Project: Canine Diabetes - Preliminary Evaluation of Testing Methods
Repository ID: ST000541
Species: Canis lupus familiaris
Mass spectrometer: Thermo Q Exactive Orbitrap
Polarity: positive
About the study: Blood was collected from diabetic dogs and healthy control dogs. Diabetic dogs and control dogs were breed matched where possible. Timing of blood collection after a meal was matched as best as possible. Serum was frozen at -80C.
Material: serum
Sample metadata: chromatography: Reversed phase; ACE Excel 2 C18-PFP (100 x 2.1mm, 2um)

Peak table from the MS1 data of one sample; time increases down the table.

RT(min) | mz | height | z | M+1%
13.31 | 546.3537 | 1.2e5 | - | -
13.33 | 570.3542 | 8.7e5 | 1 | 34
13.33 | 116.5240 | 2.7e5 | - | -
13.33 | 313.6402 | 1.3e5 | - | -
13.33 | 311.1255 | 8.5e4 | - | -
13.34 | 308.2787 | 2.5e5 | 1 | 15
13.34 | 291.2523 | 1.5e5 | - | -
13.34 | 70.9910 | 1.3e5 | - | -
13.34 | 383.1667 | 1.0e5 | - | -
13.34 | 92.0060 | 8.3e4 | - | -
13.35 | 267.1711 | 2.5e5 | - | -
13.35 | 313.2342 | 2.2e5 | 1 | 20
13.37 | 297.1459 | 2.9e5 | 2 | 30
13.37 | 288.1595 | 1.8e5 | 2 | 32
13.37 | 518.3202 | 1.7e5 | - | -
13.37 | 298.1436 | 1.3e5 | 2 | 34
13.37 | 296.1458 | 1.3e5 | - | -
13.37 | 184.4850 | 1.0e5 | - | -
13.37 | 111.0543 | 1.0e5 | - | -
13.37 | 317.6590 | 9.8e4 | - | -
13.38 | 167.0699 | 9.2e5 | 1 | 10
13.38 | 370.2940 | 1.9e5 | 1 | 29
13.38 | 258.2784 | 1.8e5 | - | -
13.38 | 119.0254 | 1.3e5 | - | -
13.38 | 149.0595 | 1.2e5 | - | -
13.39 | 200.2003 | 1.4e5 | - | -
13.40 | 85.0760 | 3.7e5 | - | -
13.40 | 78.9987 | 8.7e4 | - | -
13.42 | 92.5031 | 2.1e5 | - | -
13.42 | 407.7476 | 9.0e4 | - | -
13.42 | 92.0063 | 8.9e4 | - | -
13.43 | 396.3311 | 1.9e5 | - | -
13.44 | 454.2917 | 8.0e5 | 1 | 25
13.44 | 130.5215 | 7.2e5 | - | -
13.44 | 89.0081 | 5.6e5 | - | -
13.44 | 108.0228 | 1.7e5 | - | -
13.44 | 99.0138 | 1.6e5 | - | -
13.44 | 269.2082 | 1.5e5 | - | -
13.46 | 546.3545 | 6.6e5 | 1 | 33
13.46 | 301.6405 | 1.6e5 | - | -
13.46 | 480.3077 | 1.6e5 | - | -
13.46 | 131.0223 | 1.1e5 | - | -
13.46 | 88.5089 | 9.2e4 | - | -
13.46 | 429.3715 | 9.2e4 | - | -
13.47 | 211.1687 | 9.9e4 | - | -
13.47 | 112.0491 | 9.2e4 | - | -
13.48 | 111.0506 | 2.2e5 | - | -
13.49 | 352.3051 | 8.8e5 | 1 | 24
13.49 | 357.2601 | 4.8e5 | 1 | 20
13.49 | 335.2781 | 4.6e5 | - | -
13.49 | 185.1531 | 9.8e4 | - | -
13.49 | 249.1839 | 9.2e4 | - | -
13.51 | 214.2524 | 8.3e5 | 1 | 16
13.51 | 223.9877 | 4.0e5 | - | -
13.51 | 167.9982 | 1.6e5 | - | -
13.52 | 89.0081 | 5.5e5 | - | -
13.52 | 119.0134 | 1.6e5 | - | -
13.54 | 279.1584 | 5.5e5 | - | -
13.54 | 149.0230 | 3.8e5 | - | -
13.54 | 167.0335 | 3.2e5 | - | -
13.54 | 282.2787 | 1.2e5 | - | -
13.54 | 281.2468 | 8.6e4 | - | -
13.55 | 308.2787 | 1.1e6 | 1 | 19
13.55 | 288.1594 | 8.2e5 | 2 | 32
13.55 | 296.1459 | 7.1e5 | 2 | 30
13.55 | 291.2522 | 7.0e5 | 1 | 18
13.55 | 313.2341 | 6.5e5 | 1 | 20
13.55 | 104.1068 | 5.7e5 | - | -
13.55 | 298.1436 | 5.2e5 | 2 | 36
13.55 | 318.6569 | 4.5e5 | 2 | 32
13.55 | 991.6722 | 4.0e5 | - | -
13.55 | 267.6459 | 3.6e5 | 2 | 38
13.55 | 295.6474 | 3.4e5 | - | -
13.55 | 524.2989 | 2.7e5 | 2 | 51
13.55 | 306.1512 | 2.7e5 | 2 | 35
13.55 | 525.2984 | 1.5e5 | - | -
13.55 | 307.1491 | 1.2e5 | - | -
13.55 | 316.6594 | 9.4e4 | - | -
13.55 | 84.0576 | 9.1e4 | - | -
13.55 | 225.1482 | 8.4e4 | - | -
13.56 | 337.1037 | 1.2e5 | - | -
13.56 | 299.1429 | 1.1e5 | - | -
13.56 | 149.0594 | 9.2e4 | - | -
13.58 | 544.3362 | 1.1e5 | - | -
13.58 | 570.3547 | 9.3e4 | - | -
13.59 | 199.1688 | 6.0e5 | 1 | 10
13.59 | 444.3078 | 3.9e5 | 1 | 29
13.59 | 430.2920 | 1.9e5 | - | -
13.59 | 457.3028 | 1.6e5 | - | -
13.59 | 289.6407 | 1.5e5 | - | -
13.59 | 279.2312 | 1.2e5 | - | -
13.59 | 181.1583 | 1.1e5 | - | -
13.59 | 202.5088 | 1.1e5 | 2 | 38
13.59 | 269.1147 | 9.1e4 | - | -
13.63 | 269.2081 | 4.0e5 | - | -
13.63 | 247.2261 | 3.1e5 | 1 | 16
13.63 | 91.0275 | 1.3e5 | - | -
13.63 | 92.0062 | 9.2e4 | - | -
13.63 | 289.1299 | 9.2e4 | - | -
13.64 | 250.1771 | 8.4e4 | - | -
